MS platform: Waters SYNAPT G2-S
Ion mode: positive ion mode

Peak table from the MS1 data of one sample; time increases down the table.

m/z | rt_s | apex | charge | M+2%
786.610 | 1386 | 8.0e2 | - | -
837.243 | 1386 | 7.9e2 | - | -
359.240 | 1386 | 7.4e2 | - | -
389.193 | 1386 | 6.1e2 | - | -
800.617 | 1386 | 6.0e2 | - | -
332.213 | 1386 | 5.8e2 | - | -
814.602 | 1386 | 4.2e2 | - | -
632.110 | 1386 | 4.1e2 | - | -
831.672 | 1390 | 2.1e3 | - | -
429.084 | 1390 | 1.3e3 | - | -
812.597 | 1390 | 7.7e2 | - | -
360.957 | 1390 | 6.9e2 | - | -
750.533 | 1390 | 6.0e2 | - | -
119.088 | 1390 | 5.4e2 | - | -
761.594 | 1390 | 5.1e2 | - | -
789.597 | 1390 | 5.0e2 | - | -
621.356 | 1390 | 4.9e2 | - | -
740.460 | 1390 | 4.4e2 | - | -
787.599 | 1394 | 1.4e3 | - | -
437.312 | 1394 | 1.1e3 | - | -
789.643 | 1394 | 9.2e2 | 1 | -
761.578 | 1394 | 8.4e2 | - | -
831.698 | 1394 | 6.5e2 | - | -
461.194 | 1394 | 5.9e2 | - | -
591.347 | 1394 | 4.8e2 | - | -
633.111 | 1394 | 4.6e2 | - | -
621.400 | 1398 | 9.5e2 | - | -
814.628 | 1398 | 8.6e2 | - | -
341.354 | 1398 | 8.5e2 | - | -
410.286 | 1398 | 7.5e2 | - | -
761.378 | 1398 | 6.6e2 | - | -
692.484 | 1398 | 6.3e2 | - | -
617.437 | 1398 | 5.5e2 | - | -
762.217 | 1403 | 3.6e3 | - | -
585.292 | 1403 | 1.5e3 | - | -
614.177 | 1403 | 1.3e3 | 1 | -
503.334 | 1403 | 1.2e3 | - | -
351.141 | 1403 | 8.9e2 | - | -
753.474 | 1403 | 7.7e2 | - | -
392.906 | 1403 | 5.7e2 | - | -
802.638 | 1403 | 5.6e2 | - | -
748.553 | 1403 | 5.5e2 | - | -
517.355 | 1403 | 5.5e2 | - | -
815.658 | 1406 | 1.3e3 | - | -
841.650 | 1406 | 1.0e3 | - | -
561.378 | 1406 | 1.0e3 | - | -
381.109 | 1406 | 8.0e2 | - | -
380.294 | 1406 | 8.0e2 | - | -
665.454 | 1406 | 7.8e2 | - | -
837.598 | 1406 | 7.2e2 | - | -
389.250 | 1406 | 6.8e2 | - | -
211.181 | 1406 | 5.8e2 | - | -
283.047 | 1406 | 5.7e2 | - | -
327.079 | 1406 | 5.5e2 | - | -
710.199 | 1411 | 9.9e2 | - | -
691.485 | 1411 | 5.9e2 | - | -
331.150 | 1411 | 5.6e2 | - | -
703.492 | 1411 | 5.1e2 | - | -
828.645 | 1411 | 5.0e2 | - | -
373.218 | 1411 | 4.4e2 | - | -
170.129 | 1415 | 8.5e2 | - | -
762.563 | 1415 | 6.3e2 | - | -
431.085 | 1415 | 5.2e2 | - | -
375.209 | 1419 | 1.2e3 | - | -
551.505 | 1419 | 1.1e3 | - | -
789.616 | 1419 | 1.1e3 | - | -
811.586 | 1419 | 8.6e2 | - | -
336.690 | 1419 | 6.3e2 | - | -
374.334 | 1419 | 5.8e2 | - | -
251.046 | 1419 | 5.5e2 | - | -
783.143 | 1423 | 7.9e2 | - | -
372.657 | 1423 | 7.5e2 | - | -
365.275 | 1423 | 7.5e2 | - | -
732.555 | 1423 | 6.6e2 | - | -
817.627 | 1423 | 5.5e2 | - | -
437.233 | 1423 | 5.4e2 | - | -
696.430 | 1423 | 4.9e2 | - | -
830.620 | 1423 | 4.9e2 | - | -
347.176 | 1427 | 1.1e3 | - | -
732.540 | 1427 | 9.6e2 | - | -
170.137 | 1427 | 9.4e2 | - | -
731.525 | 1427 | 8.5e2 | - | -
750.549 | 1427 | 8.2e2 | - | -
371.102 | 1427 | 7.4e2 | - | -
782.159 | 1427 | 7.2e2 | - | -
839.640 | 1427 | 7.1e2 | - | -
367.153 | 1427 | 6.3e2 | - | -
432.278 | 1427 | 5.4e2 | - | -
326.965 | 1427 | 5.0e2 | - | -
804.653 | 1432 | 1.0e3 | - | -
552.635 | 1432 | 6.0e2 | - | -
308.218 | 1432 | 6.0e2 | - | -
838.617 | 1432 | 4.2e2 | - | -
801.630 | 1435 | 1.2e3 | - | -
839.611 | 1435 | 8.4e2 | - | -
837.591 | 1435 | 7.9e2 | - | -
830.654 | 1435 | 7.1e2 | - | -
753.236 | 1435 | 6.4e2 | - | -
809.577 | 1435 | 5.3e2 | - | -
244.787 | 1435 | 5.0e2 | - | -
